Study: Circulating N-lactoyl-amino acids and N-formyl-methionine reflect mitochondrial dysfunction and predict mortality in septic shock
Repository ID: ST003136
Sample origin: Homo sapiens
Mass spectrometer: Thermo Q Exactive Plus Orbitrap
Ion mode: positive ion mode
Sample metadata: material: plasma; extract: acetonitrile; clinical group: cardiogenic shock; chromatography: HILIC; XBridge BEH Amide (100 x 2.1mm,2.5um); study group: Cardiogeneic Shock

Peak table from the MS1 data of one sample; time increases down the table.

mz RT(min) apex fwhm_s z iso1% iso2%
214.090 2.24 4.8e4 60 - - -
478.197 2.24 4.8e4 18 - - -
230.175 2.24 4.7e4 19 - - -
339.236 2.24 4.5e4 23 - - -
176.071 2.24 4.2e4 21 - - -
211.108 2.24 4.1e4 13 - - -
534.315 2.24 3.6e4 12 - - -
80.049 2.26 4.6e5 76 - - -
312.116 2.26 1.7e5 13 - - -
448.306 2.26 1.3e5 52 1 31 -
471.197 2.26 1.2e5 19 - - -
524.412 2.26 7.7e4 10 - - -
484.082 2.26 6.3e4 31 - - -
162.055 2.26 5.7e4 23 - - -
115.050 2.26 5.1e4 29 - - -
544.296 2.26 5.0e4 7 - - -
169.170 2.26 4.6e4 8 - - -
196.144 2.26 4.4e4 7 - - -
127.050 2.26 4.1e4 10 - - -
154.086 2.26 4.1e4 17 - - -
602.393 2.28 9.6e4 7 - - -
445.288 2.28 8.3e4 21 - - -
562.327 2.28 8.0e4 17 - - -
128.071 2.28 7.7e4 30 - - -
510.393 2.28 7.0e4 12 - - -
356.123 2.28 6.4e4 11 - - -
442.352 2.28 5.3e4 12 - - -
212.165 2.28 4.9e4 17 - - -
484.331 2.28 4.9e4 16 - - -
149.071 2.28 4.6e4 10 - - -
136.039 2.30 8.6e5 8 1 7 -
118.086 2.30 7.7e5 8 - - -
116.071 2.30 4.9e5 15 - - -
154.050 2.30 4.4e5 13 - - -
328.248 2.30 4.0e5 33 1 27 -
992.676 2.30 4.0e5 10 1 24 -
177.066 2.30 3.1e5 16 1 10 -
580.409 2.30 2.4e5 10 1 33 -
86.096 2.30 1.9e5 14 - - -
582.424 2.30 1.5e5 10 1 33 -
423.275 2.30 1.4e5 18 - - -
153.059 2.30 1.3e5 13 - - -
989.656 2.30 8.8e4 21 - - -
384.274 2.30 7.8e4 42 - - -
279.159 2.30 6.1e4 69 - - -
532.338 2.30 5.8e4 15 - - -
529.312 2.30 5.4e4 16 - - -
561.315 2.30 4.8e4 8 - - -
615.245 2.30 4.5e4 12 - - -
115.095 2.30 4.3e4 33 - - -
184.116 2.30 4.1e4 10 - - -
134.118 2.30 4.0e4 60 - - -
176.051 2.30 3.7e4 10 - - -
130.083 2.30 3.6e4 7 - - -
102.091 2.32 3.6e5 7 - - -
127.087 2.32 1.4e5 13 - - -
520.372 2.32 7.8e4 10 - - -
497.373 2.32 7.4e4 10 - - -
495.970 2.32 6.8e4 15 - - -
71.072 2.32 3.9e4 11 - - -
218.139 2.32 3.6e4 16 - - -
399.347 2.32 3.6e4 16 - - -
478.330 2.34 1.5e5 22 - - -
520.380 2.34 9.8e4 13 - - -
235.173 2.34 6.5e4 13 - - -
317.150 2.34 4.1e4 15 - - -
534.296 2.36 9.0e5 12 1 25 8
496.310 2.36 8.0e5 13 1 19 -
496.302 2.36 6.3e5 16 1 24 -
991.672 2.36 6.0e5 12 - - -
578.392 2.36 3.8e5 10 1 35 -
160.097 2.36 3.8e5 13 1 10 -
503.295 2.36 3.5e5 24 - - -
175.048 2.36 3.2e5 15 - - -
183.113 2.36 3.2e5 15 - - -
543.325 2.36 3.2e5 15 - - -
496.291 2.36 2.4e5 12 - - -
151.061 2.36 2.1e5 13 - - -
558.295 2.36 1.9e5 11 1 25 -
86.096 2.36 1.8e5 46 - - -
241.093 2.36 1.6e5 15 - - -
386.290 2.36 1.5e5 31 1 31 -
497.381 2.36 1.5e5 22 - - -
520.299 2.36 1.3e5 7 - - -
552.377 2.36 1.3e5 11 1 38 -
574.317 2.36 1.1e5 22 - - -
279.170 2.36 8.0e4 20 - - -
470.315 2.36 7.8e4 23 - - -
500.350 2.36 7.8e4 15 - - -
218.150 2.36 6.1e4 12 - - -
530.322 2.36 6.0e4 13 - - -
108.044 2.36 6.0e4 13 - - -
259.177 2.36 5.7e4 12 - - -
251.128 2.36 5.6e4 17 - - -
492.308 2.36 5.4e4 21 - - -
536.334 2.36 5.2e4 10 - - -
990.659 2.36 4.7e4 8 - - -
124.334 2.36 4.3e4 12 - - -
176.139 2.36 4.0e4 20 - - -
138.066 2.36 3.8e4 49 - - -
